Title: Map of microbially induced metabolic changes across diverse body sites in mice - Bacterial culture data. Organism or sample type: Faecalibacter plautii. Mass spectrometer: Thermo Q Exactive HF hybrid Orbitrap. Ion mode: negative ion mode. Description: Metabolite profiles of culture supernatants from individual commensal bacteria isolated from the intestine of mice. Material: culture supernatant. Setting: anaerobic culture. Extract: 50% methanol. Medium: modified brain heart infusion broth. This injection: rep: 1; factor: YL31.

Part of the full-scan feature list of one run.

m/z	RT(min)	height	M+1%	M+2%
380.850	6.88	4.8e4	-	-
586.239	6.88	4.1e4	32	-
422.835	6.88	3.8e4	-	-
424.832	6.88	3.6e4	-	-
247.111	6.88	3.2e4	-	-
300.883	6.88	2.7e4	-	-
293.149	6.88	2.7e4	-	-
440.805	6.88	2.6e4	-	-
438.808	6.88	2.5e4	-	-
157.870	6.88	2.4e4	-	-
336.166	6.88	2.3e4	-	-
390.059	6.88	1.8e4	-	-
482.790	6.88	1.6e4	-	-
492.819	6.88	1.6e4	-	-
148.979	6.88	1.6e4	-	-
328.837	6.88	1.6e4	-	-
508.792	6.88	1.5e4	-	-
416.800	6.88	1.5e4	-	-
280.112	6.88	1.3e4	-	-
212.967	6.88	1.1e4	-	-
498.764	6.88	1.1e4	-	-
111.020	6.89	7.2e4	-	-
366.873	6.89	6.6e4	-	-
314.860	6.89	5.5e4	-	-
448.837	6.89	3.5e4	-	-
382.847	6.89	3.4e4	-	-
102.937	6.89	2.8e4	-	-
490.822	6.89	1.8e4	-	-
426.828	6.89	1.5e4	-	-
302.161	6.89	1.3e4	-	-
506.795	6.89	1.2e4	-	-
374.831	6.89	1.1e4	-	-
316.857	6.89	1.1e4	-	-
432.863	6.90	5.6e4	-	-
434.860	6.90	4.1e4	-	-
229.155	6.90	3.1e4	-	-
102.976	6.90	2.2e4	-	-
516.824	6.90	2.1e4	-	-
502.848	6.90	1.9e4	-	-
112.963	6.91	1.0e5	-	-
324.889	6.91	5.1e4	-	-
256.901	6.91	3.7e4	-	-
316.873	6.91	3.7e4	-	-
180.066	6.91	3.6e4	-	-
296.064	6.91	3.4e4	-	-
500.850	6.91	2.8e4	-	-
450.834	6.91	2.4e4	-	-
150.055	6.91	2.0e4	-	-
456.049	6.91	1.8e4	-	-
518.821	6.91	1.7e4	-	-
303.971	6.91	1.7e4	-	-
347.046	6.91	1.6e4	-	-
112.995	6.91	1.4e4	-	-
568.837	6.91	1.4e4	-	-
324.019	6.91	1.4e4	-	-
241.092	6.91	1.2e4	-	-
301.970	6.91	1.2e4	-	-
368.870	6.91	1.2e4	-	-
570.835	6.91	1.2e4	-	-
250.883	6.91	1.2e4	-	-
318.870	6.91	1.1e4	-	-
586.809	6.91	1.1e4	-	-
390.879	6.92	8.8e4	-	-
510.879	6.92	5.8e4	-	-
392.876	6.92	3.0e4	-	-
384.860	6.92	2.6e4	-	-
460.863	6.92	2.5e4	-	-
512.876	6.92	2.0e4	-	-
338.865	6.92	1.8e4	-	-
392.007	6.92	1.6e4	-	-
654.226	6.92	1.6e4	-	-
406.853	6.92	1.6e4	-	-
528.850	6.92	1.6e4	-	-
368.032	6.92	1.3e4	-	-
514.268	6.92	1.3e4	-	-
588.236	6.92	1.3e4	-	-
596.268	6.93	9.9e4	33	-
458.866	6.93	6.6e4	-	-
286.176	6.93	5.7e4	15	-
227.139	6.93	5.6e4	-	-
526.853	6.93	3.8e4	-	-
328.113	6.93	3.2e4	-	-
578.866	6.93	2.9e4	-	-
594.840	6.93	2.1e4	-	-
350.022	6.93	1.7e4	-	-
459.994	6.93	1.6e4	-	-
129.962	6.93	1.5e4	-	-
295.126	6.93	1.4e4	-	-
354.163	6.93	1.4e4	-	-
419.137	6.93	1.2e4	-	-
527.981	6.93	1.2e4	-	-
580.863	6.93	1.1e4	-	-
469.949	6.93	1.1e4	-	-
350.095	6.93	1.1e4	-	-
386.857	6.93	1.1e4	-	-
334.048	6.94	8.0e4	-	-
402.035	6.94	5.2e4	-	-
361.105	6.94	4.1e4	-	-
664.255	6.94	3.0e4	35	-
182.976	6.94	2.1e4	-	-
